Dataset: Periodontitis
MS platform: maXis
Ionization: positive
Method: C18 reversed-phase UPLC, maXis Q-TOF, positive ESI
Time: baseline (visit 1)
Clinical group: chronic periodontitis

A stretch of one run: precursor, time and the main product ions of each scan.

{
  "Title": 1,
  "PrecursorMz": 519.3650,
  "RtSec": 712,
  "mass": [366.828, 381.297, 382.293, 385.188, 407.265, 517.369, 519.359],
  "abundance": [37, 21, 23, 51, 43, 100, 79]
}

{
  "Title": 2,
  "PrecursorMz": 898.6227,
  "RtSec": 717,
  "mass": [129.988, 466.542, 508.576, 509.578, 525.166, 559.493, 716.802, 823.187, 895.580, 898.622],
  "abundance": [5, 5, 7, 9, 6, 6, 6, 10, 5, 100]
}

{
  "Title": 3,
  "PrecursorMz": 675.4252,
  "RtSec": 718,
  "mass": [184.075, 226.951, 263.121, 265.969, 401.945, 469.922, 640.441, 673.420, 673.487, 675.423],
  "abundance": [9, 4, 4, 5, 7, 7, 4, 6, 7, 100]
}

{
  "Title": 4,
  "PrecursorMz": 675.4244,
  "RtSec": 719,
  "mass": [184.073, 226.950, 263.130, 419.181, 529.514, 541.345, 542.339, 640.441, 640.944, 675.424],
  "abundance": [3, 1, 2, 3, 1, 3, 2, 1, 2, 100]
}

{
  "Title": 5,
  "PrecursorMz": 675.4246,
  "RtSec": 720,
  "mass": [65.087, 158.965, 184.080, 197.978, 265.961, 541.355, 642.912, 672.426, 673.485, 675.425],
  "abundance": [2, 3, 4, 4, 5, 2, 2, 3, 2, 100]
}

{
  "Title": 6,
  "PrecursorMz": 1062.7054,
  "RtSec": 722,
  "mass": [226.950, 591.489, 675.425, 676.412, 814.650, 994.716, 995.717, 996.726, 1016.697, 1062.710],
  "abundance": [19, 9, 25, 9, 13, 100, 71, 28, 14, 34]
}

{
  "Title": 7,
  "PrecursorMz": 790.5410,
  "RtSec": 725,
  "mass": [171.144, 184.075, 226.946, 326.264, 712.371, 721.590, 722.554, 723.559, 724.586, 786.568],
  "abundance": [7, 8, 10, 6, 7, 7, 100, 34, 14, 7]
}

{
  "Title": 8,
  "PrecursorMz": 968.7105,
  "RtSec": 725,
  "mass": [252.265, 264.269, 265.272, 282.280, 612.597, 630.617, 648.632, 954.726, 955.720, 968.700],
  "abundance": [13, 100, 14, 29, 9, 30, 31, 20, 11, 19]
}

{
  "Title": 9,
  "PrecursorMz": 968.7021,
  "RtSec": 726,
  "mass": [252.270, 264.269, 265.274, 282.280, 612.609, 630.620, 631.619, 648.634, 954.733, 968.700],
  "abundance": [16, 100, 14, 17, 10, 29, 10, 23, 28, 21]
}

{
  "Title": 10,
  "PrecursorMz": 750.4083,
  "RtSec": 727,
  "mass": [653.305, 655.318, 693.343, 695.349, 709.381, 710.381, 711.379, 711.504, 712.380, 713.377],
  "abundance": [3, 4, 9, 6, 100, 46, 60, 3, 29, 5]
}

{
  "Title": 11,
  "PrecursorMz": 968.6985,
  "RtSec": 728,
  "mass": [252.268, 264.269, 265.272, 282.282, 630.618, 631.618, 648.630, 954.728, 955.730, 968.702],
  "abundance": [11, 100, 19, 16, 32, 15, 23, 17, 13, 33]
}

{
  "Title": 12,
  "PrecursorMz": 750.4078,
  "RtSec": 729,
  "mass": [653.327, 693.337, 694.342, 695.357, 709.378, 710.092, 710.380, 711.378, 712.381, 713.387],
  "abundance": [4, 7, 4, 3, 100, 3, 41, 53, 16, 7]
}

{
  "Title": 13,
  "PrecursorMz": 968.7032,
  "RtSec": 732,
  "mass": [252.269, 264.268, 265.272, 282.279, 612.611, 630.618, 631.611, 648.627, 954.731, 968.699],
  "abundance": [18, 100, 21, 24, 8, 23, 8, 11, 7, 56]
}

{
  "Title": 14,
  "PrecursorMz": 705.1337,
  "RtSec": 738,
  "mass": [226.952, 265.269, 294.942, 362.921, 430.915, 498.898, 566.885, 594.813, 703.481, 705.132],
  "abundance": [21, 6, 6, 10, 18, 11, 7, 5, 9, 100]
}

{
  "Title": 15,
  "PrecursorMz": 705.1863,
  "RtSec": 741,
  "mass": [158.963, 184.072, 226.949, 227.948, 311.307, 424.827, 430.908, 566.891, 703.003, 705.186],
  "abundance": [13, 9, 18, 5, 4, 4, 11, 5, 4, 100]
}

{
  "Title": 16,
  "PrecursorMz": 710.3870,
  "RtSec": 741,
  "mass": [366.815, 477.751, 706.116, 707.132, 707.180, 707.391, 707.442, 707.508, 708.131, 708.183],
  "abundance": [7, 8, 7, 51, 100, 6, 9, 10, 54, 43]
}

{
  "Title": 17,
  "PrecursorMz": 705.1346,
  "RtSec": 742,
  "mass": [158.965, 184.072, 226.954, 362.921, 390.853, 430.841, 430.905, 702.436, 703.389, 705.133],
  "abundance": [13, 10, 15, 7, 7, 7, 6, 6, 6, 100]
}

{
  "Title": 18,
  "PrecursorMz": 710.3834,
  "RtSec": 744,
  "mass": [213.004, 322.872, 643.533, 706.122, 706.158, 706.229, 707.129, 708.130, 708.453, 710.373],
  "abundance": [8, 6, 11, 10, 9, 10, 100, 54, 7, 9]
}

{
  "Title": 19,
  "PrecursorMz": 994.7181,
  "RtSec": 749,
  "mass": [198.963, 226.947, 265.956, 290.263, 430.918, 656.713, 670.715, 927.569, 992.644, 994.707],
  "abundance": [11, 17, 10, 7, 7, 8, 9, 9, 9, 100]
}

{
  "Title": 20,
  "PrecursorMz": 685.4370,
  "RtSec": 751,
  "mass": [226.948, 230.926, 240.919, 285.006, 359.023, 413.234, 618.493, 619.521, 683.419, 685.428],
  "abundance": [9, 6, 5, 4, 9, 6, 5, 11, 5, 100]
}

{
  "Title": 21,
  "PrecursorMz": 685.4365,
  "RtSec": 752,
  "mass": [225.055, 226.953, 239.102, 298.210, 413.242, 430.099, 619.526, 620.527, 683.442, 685.435],
  "abundance": [4, 4, 2, 3, 4, 3, 6, 3, 4, 100]
}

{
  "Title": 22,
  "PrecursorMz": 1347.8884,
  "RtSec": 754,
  "mass": [469.029, 685.436, 686.439, 687.445, 688.457, 703.453, 832.779, 1053.118, 1259.032, 1347.877],
  "abundance": [8, 100, 59, 15, 12, 8, 7, 7, 8, 26]
}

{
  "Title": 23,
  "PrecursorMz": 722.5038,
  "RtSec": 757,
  "mass": [158.961, 226.947, 430.920, 526.848, 540.469, 664.464, 685.430, 686.437, 687.440, 722.498],
  "abundance": [7, 8, 6, 7, 13, 7, 100, 41, 7, 14]
}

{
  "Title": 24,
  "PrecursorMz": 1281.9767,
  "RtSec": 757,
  "mass": [226.948, 615.578, 619.516, 620.539, 685.433, 686.433, 687.440, 961.714, 1212.616, 1281.963],
  "abundance": [10, 11, 14, 14, 100, 35, 22, 8, 9, 9]
}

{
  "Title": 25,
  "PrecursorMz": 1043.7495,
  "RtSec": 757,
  "mass": [226.948, 362.925, 430.917, 498.896, 566.883, 685.435, 686.437, 687.436, 687.489, 906.828],
  "abundance": [21, 15, 13, 8, 10, 100, 63, 36, 9, 11]
}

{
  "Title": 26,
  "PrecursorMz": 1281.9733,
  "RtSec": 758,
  "mass": [617.511, 619.516, 620.527, 685.430, 686.437, 687.428, 703.453, 862.289, 1263.200, 1281.962],
  "abundance": [11, 5, 9, 100, 43, 19, 6, 5, 5, 14]
}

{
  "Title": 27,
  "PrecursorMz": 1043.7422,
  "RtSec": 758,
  "mass": [226.950, 362.927, 430.914, 498.909, 685.430, 686.431, 687.437, 688.430, 770.837, 906.807],
  "abundance": [11, 11, 14, 7, 100, 80, 19, 7, 7, 9]
}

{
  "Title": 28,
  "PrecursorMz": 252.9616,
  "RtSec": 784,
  "mass": [169.932, 195.912, 198.932, 212.921, 213.923, 216.943, 219.936, 230.931, 234.949, 239.934],
  "abundance": [24, 33, 37, 19, 43, 59, 22, 25, 100, 19]
}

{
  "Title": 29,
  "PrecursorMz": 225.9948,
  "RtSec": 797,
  "mass": [138.962, 145.930, 163.940, 166.960, 174.984, 184.970, 186.959, 205.946, 207.985, 225.996],
  "abundance": [18, 17, 16, 36, 24, 100, 23, 15, 34, 28]
}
